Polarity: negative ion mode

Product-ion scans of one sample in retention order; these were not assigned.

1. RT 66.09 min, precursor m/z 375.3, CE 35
# + (up to 5%)
238.8 / 264.3 / 278.2 / 291.8 / 310.0 / 315.9 / 316.9 / 333.0 / 359.3
# ++ (5 to 30%)
106.8 / 233.0 / 240.1 / 249.3 / 274.9 / 306.6 / 307.8 / 329.9 / 331.8 / 355.6 / 356.3 / 357.4 / 375.3
# +++ (over 30%)
328.9 / 330.7

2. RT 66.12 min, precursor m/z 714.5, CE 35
# + (up to 5%)
434.2 / 453.1 / 458.5 / 459.2 / 460.1 / 476.2 / 478.3 / 554.0 / 656.6 / 668.6
# ++ (5 to 30%)
256.2 / 278.2 / 280.2 / 452.2
# +++ (over 30%)
255.2 / 277.2 / 279.1

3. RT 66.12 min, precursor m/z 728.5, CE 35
# + (up to 5%)
254.0 / 446.0 / 447.4 / 460.2 / 464.2 / 479.2 / 505.5 / 661.3 / 662.6 / 667.2 / 668.3 / 711.5
# ++ (5 to 30%)
253.1 / 268.2 / 282.3 / 295.3 / 478.2 / 659.2 / 660.4 / 709.8
# +++ (over 30%)
267.1 / 281.2

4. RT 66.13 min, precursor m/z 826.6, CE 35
# + (up to 5%)
279.3 / 757.2 / 758.3 / 778.2 / 779.1 / 780.4 / 807.2
# ++ (5 to 30%)
764.3 / 765.7 / 767.3
# +++ (over 30%)
766.3

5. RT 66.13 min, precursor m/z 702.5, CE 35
# + (up to 5%)
281.2 / 434.2 / 435.2 / 438.1 / 447.3 / 448.4 / 450.5 / 453.2 / 460.9 / 464.2 / 599.3 / 616.7 / 632.4 / 634.7 / 643.2 / 655.4 / 656.0 / 684.7 / 686.5 / 687.4 / 702.5
# ++ (5 to 30%)
255.3 / 256.2 / 268.3 / 452.2 / 683.6 / 685.6
# +++ (over 30%)
267.2

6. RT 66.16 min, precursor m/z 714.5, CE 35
# + (up to 5%)
453.2 / 458.1 / 459.3 / 460.3 / 461.4 / 668.3
# ++ (5 to 30%)
256.3 / 278.2 / 280.3 / 452.1
# +++ (over 30%)
255.3 / 277.3 / 279.2

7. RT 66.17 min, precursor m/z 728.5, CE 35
# + (up to 5%)
253.2 / 296.2 / 446.2 / 460.1 / 464.3 / 479.3 / 591.8 / 661.3 / 667.4 / 668.2 / 681.9 / 682.8 / 708.9 / 711.3
# ++ (5 to 30%)
268.3 / 282.3 / 295.3 / 478.2 / 659.2 / 660.4 / 710.1
# +++ (over 30%)
267.2 / 281.2

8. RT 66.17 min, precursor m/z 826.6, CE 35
# + (up to 5%)
279.3 / 778.1 / 779.2 / 780.2
# ++ (5 to 30%)
764.3 / 767.3
# +++ (over 30%)
766.2

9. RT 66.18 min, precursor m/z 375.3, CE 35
# + (up to 5%)
133.1 / 239.9 / 286.5 / 305.6 / 317.1 / 334.1 / 355.0 / 357.0
# ++ (5 to 30%)
233.0 / 247.1 / 255.3 / 281.1 / 291.1 / 291.8 / 307.1 / 307.9 / 318.0 / 318.9 / 329.0 / 332.0 / 343.1 / 356.4 / 358.3 / 359.1 / 375.1
# +++ (over 30%)
328.3 / 330.2 / 330.9

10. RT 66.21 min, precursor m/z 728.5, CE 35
# + (up to 5%)
296.1 / 427.2 / 446.3 / 460.2 / 464.2 / 479.3 / 590.8 / 591.8 / 592.7 / 667.3 / 668.2 / 680.8 / 681.6 / 711.1
# ++ (5 to 30%)
253.2 / 268.2 / 282.3 / 295.3 / 478.2 / 659.2 / 660.3 / 710.0
# +++ (over 30%)
267.2 / 281.2

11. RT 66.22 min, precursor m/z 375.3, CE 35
# + (up to 5%)
143.2 / 233.2 / 286.5 / 306.3 / 357.8 / 373.4 / 375.4
# ++ (5 to 30%)
263.4 / 276.1 / 289.0 / 290.9 / 305.6 / 307.2 / 308.1 / 314.8 / 317.2 / 332.0 / 346.8 / 355.2 / 356.0 / 357.2 / 358.6
# +++ (over 30%)
328.7 / 329.8 / 330.8

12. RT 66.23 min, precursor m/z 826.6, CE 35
# + (up to 5%)
279.2 / 778.1 / 779.2 / 780.1
# ++ (5 to 30%)
764.3 / 767.4
# +++ (over 30%)
766.3

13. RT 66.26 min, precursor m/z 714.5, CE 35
# + (up to 5%)
453.2 / 458.3 / 459.2 / 460.2 / 461.0 / 474.3 / 668.4 / 669.5 / 671.0 / 697.3
# ++ (5 to 30%)
256.2 / 277.2 / 280.3 / 452.2
# +++ (over 30%)
255.2 / 279.2

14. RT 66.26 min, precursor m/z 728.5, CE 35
# + (up to 5%)
234.1 / 296.3 / 446.1 / 450.3 / 460.2 / 464.2 / 492.1 / 505.1 / 580.0 / 592.3 / 660.3 / 661.2 / 668.2 / 680.6 / 681.6 / 682.5 / 683.2 / 708.7
# ++ (5 to 30%)
253.2 / 268.3 / 282.3 / 295.3 / 478.2 / 479.3 / 659.2 / 710.0
# +++ (over 30%)
267.2 / 281.2

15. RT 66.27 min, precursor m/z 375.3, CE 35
# ++ (5 to 30%)
213.1 / 237.8 / 238.8 / 261.8 / 275.1 / 284.9 / 291.2 / 303.3 / 307.0 / 308.0 / 311.8 / 338.0 / 345.2 / 358.9 / 359.6
# +++ (over 30%)
289.1 / 296.4 / 316.4 / 318.9 / 328.3 / 328.9 / 330.0 / 330.9 / 331.8 / 332.9 / 344.4 / 356.3 / 375.4

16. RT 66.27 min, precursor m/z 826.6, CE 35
# + (up to 5%)
279.2 / 777.9 / 778.9 / 779.5 / 780.2 / 781.2
# ++ (5 to 30%)
764.3 / 765.6
# +++ (over 30%)
766.3 / 767.2

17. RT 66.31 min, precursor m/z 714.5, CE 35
# + (up to 5%)
253.1 / 434.2 / 453.2 / 456.2 / 458.2 / 459.3 / 460.0 / 476.1 / 644.9 / 668.4 / 671.0 / 697.2
# ++ (5 to 30%)
256.2 / 278.2 / 280.2 / 452.3
# +++ (over 30%)
255.2 / 277.1 / 279.2

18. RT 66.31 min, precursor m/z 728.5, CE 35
# + (up to 5%)
253.3 / 254.1 / 446.3 / 464.2 / 479.3 / 505.2 / 590.7 / 661.2 / 668.1 / 681.1 / 682.1 / 709.1 / 711.3 / 713.6
# ++ (5 to 30%)
268.2 / 282.3 / 295.2 / 478.2 / 659.2 / 660.3 / 710.0
# +++ (over 30%)
267.2 / 281.2

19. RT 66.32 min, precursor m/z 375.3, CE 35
# + (up to 5%)
284.3 / 307.2
# ++ (5 to 30%)
108.6 / 167.0 / 173.1 / 192.8 / 233.0 / 247.1 / 256.2 / 290.1 / 290.9 / 292.0 / 306.0 / 315.8 / 317.4 / 328.6 / 331.9 / 355.4 / 357.2 / 358.1 / 359.0 / 359.6
# +++ (over 30%)
329.9 / 330.8 / 356.3

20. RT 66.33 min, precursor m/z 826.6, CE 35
# + (up to 5%)
279.1 / 280.2 / 778.1 / 779.2 / 780.3
# ++ (5 to 30%)
764.4 / 765.6
# +++ (over 30%)
766.4 / 767.3

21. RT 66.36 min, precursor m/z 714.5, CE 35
# + (up to 5%)
261.3 / 434.1 / 453.2 / 458.2 / 459.3 / 460.0 / 476.1 / 478.3 / 667.0 / 668.5 / 670.9
# ++ (5 to 30%)
256.3 / 278.3 / 280.3 / 452.1
# +++ (over 30%)
255.2 / 277.2 / 279.2

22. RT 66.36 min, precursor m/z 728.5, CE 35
# + (up to 5%)
296.4 / 450.3 / 465.3 / 492.2 / 506.2 / 590.8 / 592.0 / 658.5 / 661.3 / 667.2 / 668.1 / 668.8 / 681.1 / 681.9 / 708.9 / 710.6
# ++ (5 to 30%)
253.1 / 268.2 / 282.3 / 295.3 / 464.2 / 478.2 / 479.3 / 659.2 / 660.3 / 709.9
# +++ (over 30%)
267.2 / 281.2

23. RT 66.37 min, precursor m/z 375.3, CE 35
# ++ (5 to 30%)
132.1 / 153.1 / 161.0 / 202.9 / 263.1 / 284.3 / 288.9 / 290.1 / 316.8 / 340.2 / 349.4 / 356.0 / 356.7
# +++ (over 30%)
305.8 / 328.8 / 329.7 / 330.9 / 331.9 / 358.2 / 359.3

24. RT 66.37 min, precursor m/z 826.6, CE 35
# + (up to 5%)
279.4 / 777.8 / 779.2 / 780.3 / 781.3
# ++ (5 to 30%)
764.4 / 767.4
# +++ (over 30%)
766.3

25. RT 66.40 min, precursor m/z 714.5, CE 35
# + (up to 5%)
256.3 / 434.2 / 453.2 / 459.2 / 460.2 / 474.2 / 476.2 / 667.3 / 668.3 / 671.1
# ++ (5 to 30%)
278.4 / 280.1 / 452.2
# +++ (over 30%)
255.2 / 277.2 / 279.2

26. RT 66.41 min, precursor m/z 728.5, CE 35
# + (up to 5%)
253.1 / 254.1 / 460.2 / 464.0 / 479.3 / 591.8 / 661.3 / 667.1 / 668.1 / 670.3 / 682.6 / 709.3
# ++ (5 to 30%)
268.2 / 282.2 / 295.2 / 478.2 / 659.2 / 660.3 / 710.1
# +++ (over 30%)
267.1 / 281.1

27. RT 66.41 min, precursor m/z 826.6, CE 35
# + (up to 5%)
279.4 / 778.1 / 779.3 / 780.3
# ++ (5 to 30%)
764.3 / 765.6 / 767.4
# +++ (over 30%)
766.4

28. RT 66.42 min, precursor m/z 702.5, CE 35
# + (up to 5%)
241.4 / 434.2 / 437.9 / 447.2 / 448.3 / 449.2 / 453.3 / 460.7 / 464.2 / 599.2 / 632.4 / 633.1 / 642.9 / 644.7 / 657.1 / 658.3 / 684.5 / 686.6 / 687.6 / 702.6
# ++ (5 to 30%)
255.2 / 256.2 / 268.2 / 281.3 / 452.2 / 683.5 / 685.5
# +++ (over 30%)
267.2

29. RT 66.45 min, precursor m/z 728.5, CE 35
# + (up to 5%)
460.3 / 464.2 / 479.3 / 591.0 / 661.2 / 667.2 / 668.1 / 681.0 / 682.0 / 682.8 / 709.3 / 711.2
# ++ (5 to 30%)
253.2 / 268.2 / 282.3 / 295.3 / 478.2 / 659.3 / 660.3 / 710.0
# +++ (over 30%)
267.2 / 281.3

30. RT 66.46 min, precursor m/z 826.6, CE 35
# + (up to 5%)
279.2 / 778.3 / 779.2 / 780.3
# ++ (5 to 30%)
764.3 / 767.3
# +++ (over 30%)
766.2

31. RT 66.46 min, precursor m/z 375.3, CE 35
# + (up to 5%)
233.1 / 283.2 / 284.6 / 332.9 / 345.9 / 357.9 / 359.1
# ++ (5 to 30%)
152.7 / 219.3 / 222.0 / 238.6 / 259.3 / 266.2 / 275.8 / 286.8 / 290.0 / 307.1 / 307.8 / 319.1 / 327.8 / 332.2 / 337.6 / 356.2 / 357.1
# +++ (over 30%)
290.8 / 328.8 / 329.9 / 330.8

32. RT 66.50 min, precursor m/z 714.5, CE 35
# + (up to 5%)
434.3 / 458.5 / 459.3 / 461.3 / 476.2 / 667.5 / 671.2 / 696.5 / 697.4
# ++ (5 to 30%)
256.3 / 278.2 / 280.3 / 452.1 / 453.3
# +++ (over 30%)
255.2 / 277.2 / 279.2

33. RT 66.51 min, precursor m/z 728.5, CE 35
# + (up to 5%)
253.2 / 296.3 / 450.1 / 460.2 / 464.3 / 479.2 / 492.3 / 579.4 / 590.5 / 592.1 / 592.9 / 599.5 / 659.7 / 661.4 / 667.2 / 668.1 / 681.8 / 683.0 / 711.5
# ++ (5 to 30%)
268.2 / 282.3 / 295.3 / 478.2 / 659.1 / 660.5 / 709.8
# +++ (over 30%)
267.2 / 281.2

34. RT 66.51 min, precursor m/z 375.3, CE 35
# + (up to 5%)
241.9 / 318.8 / 348.0
# ++ (5 to 30%)
197.1 / 221.0 / 238.9 / 260.0 / 263.8 / 270.2 / 287.2 / 288.9 / 305.7 / 308.0 / 308.9 / 314.0 / 315.8 / 331.9 / 339.1 / 346.7 / 357.3 / 358.1
# +++ (over 30%)
328.6 / 329.6 / 330.7

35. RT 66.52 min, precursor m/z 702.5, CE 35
# + (up to 5%)
219.1 / 241.2 / 256.2 / 447.3 / 448.3 / 449.3 / 453.3 / 460.8 / 464.3 / 465.2 / 517.1 / 561.0 / 633.4 / 655.3 / 656.8 / 684.8 / 685.6 / 686.3 / 687.5 / 700.3 / 702.5
# ++ (5 to 30%)
268.3 / 281.2 / 452.2 / 683.5
# +++ (over 30%)
255.3 / 267.2

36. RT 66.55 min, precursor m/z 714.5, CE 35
# + (up to 5%)
281.3 / 453.1 / 454.1 / 458.3 / 459.2 / 460.1 / 476.1 / 646.1 / 668.2
# ++ (5 to 30%)
256.2 / 278.4 / 280.2 / 452.1
# +++ (over 30%)
255.2 / 277.3 / 279.2

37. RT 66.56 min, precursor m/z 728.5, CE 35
# + (up to 5%)
447.3 / 460.2 / 464.2 / 465.2 / 479.3 / 592.0 / 651.0 / 660.3 / 661.2 / 667.2 / 668.1 / 680.4 / 681.3 / 682.2 / 708.6 / 711.4
# ++ (5 to 30%)
253.1 / 268.2 / 282.3 / 295.3 / 478.2 / 659.3 / 709.9
# +++ (over 30%)
267.2 / 281.1

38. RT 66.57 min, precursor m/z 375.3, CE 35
# + (up to 5%)
279.0 / 327.5
# ++ (5 to 30%)
192.7 / 244.8 / 268.7 / 286.4 / 289.0 / 290.9 / 305.2 / 307.0 / 307.9 / 318.1 / 331.9 / 342.0 / 356.5 / 357.4 / 359.2 / 375.1
# +++ (over 30%)
306.0 / 328.8 / 329.7 / 330.7 / 358.3

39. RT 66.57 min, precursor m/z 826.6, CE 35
# + (up to 5%)
279.1 / 280.2 / 778.2 / 779.3 / 780.3
# ++ (5 to 30%)
764.4 / 767.3
# +++ (over 30%)
766.3

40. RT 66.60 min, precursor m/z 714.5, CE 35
# + (up to 5%)
253.3 / 458.9 / 460.1 / 475.7 / 645.3 / 667.9 / 668.5 / 695.4
# ++ (5 to 30%)
256.2 / 277.2 / 278.2 / 280.3 / 452.2 / 453.3
# +++ (over 30%)
255.2 / 279.2

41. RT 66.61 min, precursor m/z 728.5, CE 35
# + (up to 5%)
253.1 / 254.3 / 296.3 / 451.3 / 460.2 / 463.9 / 479.2 / 492.3 / 668.0 / 681.6 / 682.6 / 683.4 / 708.9
# ++ (5 to 30%)
268.3 / 282.2 / 295.3 / 478.2 / 659.2 / 660.3 / 710.1
# +++ (over 30%)
267.2 / 281.3

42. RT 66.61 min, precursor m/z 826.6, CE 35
# + (up to 5%)
279.2 / 778.2 / 779.1 / 779.7 / 780.3 / 781.6
# ++ (5 to 30%)
764.3 / 765.4 / 767.3
# +++ (over 30%)
766.4

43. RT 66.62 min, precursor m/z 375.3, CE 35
# + (up to 5%)
173.2 / 290.9 / 315.1 / 356.9
# ++ (5 to 30%)
218.1 / 238.9 / 243.1 / 262.5 / 306.7 / 307.9 / 313.3 / 329.2 / 330.0 / 331.8 / 332.8 / 347.4 / 354.2 / 355.1 / 356.2
# +++ (over 30%)
328.6 / 330.8

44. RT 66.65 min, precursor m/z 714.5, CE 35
# + (up to 5%)
254.5 / 281.3 / 434.2 / 458.1 / 459.2 / 460.3 / 476.3 / 478.4 / 654.2 / 667.2 / 668.3 / 671.0
# ++ (5 to 30%)
256.2 / 278.2 / 280.2 / 452.2 / 453.3
# +++ (over 30%)
255.2 / 277.2 / 279.2

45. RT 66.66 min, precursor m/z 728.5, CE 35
# + (up to 5%)
253.0 / 460.2 / 479.2 / 592.1 / 593.0 / 658.6 / 661.1 / 668.3 / 681.0 / 682.3
# ++ (5 to 30%)
268.3 / 282.2 / 295.2 / 464.2 / 478.3 / 659.2 / 660.3 / 709.9
# +++ (over 30%)
267.2 / 281.2

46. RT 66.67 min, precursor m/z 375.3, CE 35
# ++ (5 to 30%)
232.0 / 238.9 / 239.6 / 253.8 / 284.2 / 287.3 / 288.0 / 289.1 / 290.0 / 291.0 / 306.5 / 307.9 / 311.4 / 319.6 / 332.0 / 333.3 / 339.4 / 344.6 / 355.1 / 356.3 / 357.7
# +++ (over 30%)
198.0 / 233.2 / 328.6 / 330.0 / 330.9

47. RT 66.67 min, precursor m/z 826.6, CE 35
# + (up to 5%)
279.2 / 778.1 / 779.2 / 780.2 / 807.1
# ++ (5 to 30%)
764.3 / 765.6 / 767.3
# +++ (over 30%)
766.3

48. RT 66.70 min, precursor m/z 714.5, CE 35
# + (up to 5%)
281.3 / 434.2 / 456.9 / 458.2 / 459.2 / 460.4 / 461.2 / 476.2 / 477.2 / 636.0 / 654.4 / 667.2 / 668.0 / 670.9 / 694.2
# ++ (5 to 30%)
256.2 / 278.4 / 280.3 / 452.2 / 453.3
# +++ (over 30%)
255.2 / 277.1 / 279.2

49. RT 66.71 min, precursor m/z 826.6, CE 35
# + (up to 5%)
279.2 / 762.9 / 777.6 / 778.4 / 779.5 / 780.3 / 781.2
# ++ (5 to 30%)
764.2 / 765.8
# +++ (over 30%)
766.4 / 767.3

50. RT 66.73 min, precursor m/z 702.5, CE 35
# + (up to 5%)
256.2 / 281.3 / 294.9 / 434.1 / 446.3 / 447.2 / 453.2 / 460.7 / 464.2 / 516.8 / 526.8 / 634.9 / 642.8 / 655.6 / 656.8 / 684.5 / 686.4 / 687.4 / 702.6
# ++ (5 to 30%)
255.3 / 268.3 / 452.2 / 683.4 / 685.6
# +++ (over 30%)
267.2

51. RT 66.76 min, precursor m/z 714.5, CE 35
# + (up to 5%)
434.2 / 458.0 / 459.1 / 476.3 / 654.2 / 667.4 / 668.3
# ++ (5 to 30%)
256.3 / 278.5 / 280.2 / 452.1 / 453.3
# +++ (over 30%)
255.2 / 277.1 / 279.2
